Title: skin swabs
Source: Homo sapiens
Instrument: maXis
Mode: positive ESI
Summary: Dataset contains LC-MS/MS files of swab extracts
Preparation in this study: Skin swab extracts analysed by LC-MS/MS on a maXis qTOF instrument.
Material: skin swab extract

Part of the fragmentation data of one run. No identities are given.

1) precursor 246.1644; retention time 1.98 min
85.028:18 86.032:4 141.069:4 144.079:5 186.036:2 187.089:11 188.094:3 189.032:2 189.096:5 201.124:8 205.135:6 243.779:3 246.167:100

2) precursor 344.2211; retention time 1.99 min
134.087:20 140.066:21 215.134:50 228.191:24 243.083:20 250.146:27 256.156:21 263.155:35 302.907:21 327.159:20 327.214:100 328.186:23 342.203:43 344.223:48

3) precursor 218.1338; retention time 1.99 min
124.117:67 144.078:56 170.113:81 183.102:87 185.077:100 186.109:94 194.943:82

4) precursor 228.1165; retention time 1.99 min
137.086:49 144.080:57 156.111:43 186.951:100 207.044:77 209.188:39 211.015:49 213.079:46

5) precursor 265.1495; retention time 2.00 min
104.055:11 112.039:19 120.078:90 121.084:11 170.052:4 218.139:33 244.016:24 249.111:21 265.151:100

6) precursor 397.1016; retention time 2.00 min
116.068:85 120.077:62 136.078:71 248.154:68 267.119:45 267.150:59 271.147:45 275.154:55 298.101:42 319.121:77 320.139:52 320.673:100 362.184:41 389.879:67

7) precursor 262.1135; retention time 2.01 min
104.054:20 115.086:55 120.077:19 132.007:16 134.062:25 170.058:30 187.090:19 188.068:91 195.061:17 203.073:16 205.093:100 217.134:22 227.130:16 246.106:21

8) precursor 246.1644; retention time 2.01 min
103.081:5 187.098:13 188.094:6 199.141:8 200.123:1 207.053:9 246.167:100

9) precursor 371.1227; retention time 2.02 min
151.107:6 157.072:11 158.085:7 177.128:7 189.084:9 247.116:6 259.152:7 261.982:7 312.026:6 336.189:7 340.211:7 354.174:6 355.206:9 371.128:100

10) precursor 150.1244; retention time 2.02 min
91.053:75 119.088:30 132.005:17 150.125:100

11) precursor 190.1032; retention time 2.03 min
144.100:100 162.071:12 172.094:49 190.105:70

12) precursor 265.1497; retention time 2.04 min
120.081:72 130.047:7 133.101:17 157.080:15 177.939:12 201.125:4 219.154:8 220.142:16 228.058:6 247.141:13 263.116:12 265.152:100

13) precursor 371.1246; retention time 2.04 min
86.092:8 120.056:8 120.077:8 157.086:8 169.092:15 180.071:8 223.138:7 250.081:12 262.158:8 313.085:7 354.205:18 354.377:9 355.221:7 371.128:100

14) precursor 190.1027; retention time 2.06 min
118.083:10 132.921:5 144.101:100 144.128:5 145.091:4 161.999:7 167.974:6 172.046:4 172.098:15 190.106:27

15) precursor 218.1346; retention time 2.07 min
88.073:26 99.080:2 124.074:5 129.052:7 133.082:4 170.107:6 172.127:7 184.987:6 200.126:4 201.150:7 218.136:100

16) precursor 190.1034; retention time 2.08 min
101.063:5 119.087:7 121.965:5 127.109:5 144.074:5 144.100:100 144.136:6 145.103:9 145.126:6 172.096:48 173.136:8 190.105:50

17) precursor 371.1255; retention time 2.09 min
110.076:30 157.083:40 160.097:30 174.114:24 209.102:34 225.116:27 242.027:25 248.151:29 263.146:33 276.111:23 283.096:27 336.196:47 354.214:100 364.212:27

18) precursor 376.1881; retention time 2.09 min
85.029:21 121.028:73 129.100:20 189.083:20 197.128:14 200.955:15 213.073:21 245.087:14 258.122:16 283.075:22 309.160:24 314.868:17 374.349:24 376.192:100

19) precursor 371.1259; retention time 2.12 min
84.043:13 116.068:15 163.038:16 169.127:14 191.073:19 262.175:15 263.163:21 292.169:14 293.172:11 309.174:11 354.205:14 354.227:14 360.688:11 371.127:100

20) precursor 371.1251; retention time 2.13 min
102.055:8 132.098:8 147.077:8 174.116:12 204.130:8 267.150:12 309.156:8 349.697:9 354.215:8 355.168:9 355.209:10 360.169:9 361.955:10 371.129:100

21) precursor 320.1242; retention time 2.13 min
86.098:31 130.061:35 132.077:46 135.069:35 171.100:91 172.101:34 188.071:46 201.117:28 205.099:100 212.119:33 261.128:48 298.074:28 302.104:35 304.127:43

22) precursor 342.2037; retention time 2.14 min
86.097:44 102.052:64 110.069:27 184.072:34 196.855:33 207.135:28 239.152:36 255.131:28 283.148:41 297.160:100 311.138:32 325.182:28 330.831:32 340.199:30

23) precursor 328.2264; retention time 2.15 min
133.085:12 283.174:100 284.175:20

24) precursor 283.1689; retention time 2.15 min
89.059:79 121.030:21 133.083:100 134.086:10 139.040:14 177.110:79 179.122:16 203.083:9 209.122:13 267.277:17

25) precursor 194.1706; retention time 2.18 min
135.061:41 138.064:100 190.984:27 194.169:43

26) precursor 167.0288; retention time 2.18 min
79.046:10 102.972:12 105.035:10 119.083:11 131.103:23 149.026:11 149.113:74 150.126:14 167.030:100

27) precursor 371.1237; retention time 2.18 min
86.058:14 91.055:12 114.065:13 160.093:14 203.138:15 207.142:13 218.133:16 311.185:12 325.182:13 339.654:12 354.208:17 355.185:12 369.292:13 371.127:100

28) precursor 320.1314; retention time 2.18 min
98.057:20 125.062:22 142.933:17 156.139:17 171.096:54 173.130:23 175.118:21 201.111:17 205.093:21 213.166:18 240.176:21 261.126:100 262.132:22 287.089:19

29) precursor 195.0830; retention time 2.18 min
125.057:4 138.059:7 139.071:3 195.085:100

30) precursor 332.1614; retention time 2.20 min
88.035:8 113.067:7 120.078:9 121.104:11 188.063:6 203.124:8 212.059:6 230.090:10 247.145:7 275.108:8 276.111:7 301.159:9 330.245:9 332.166:100
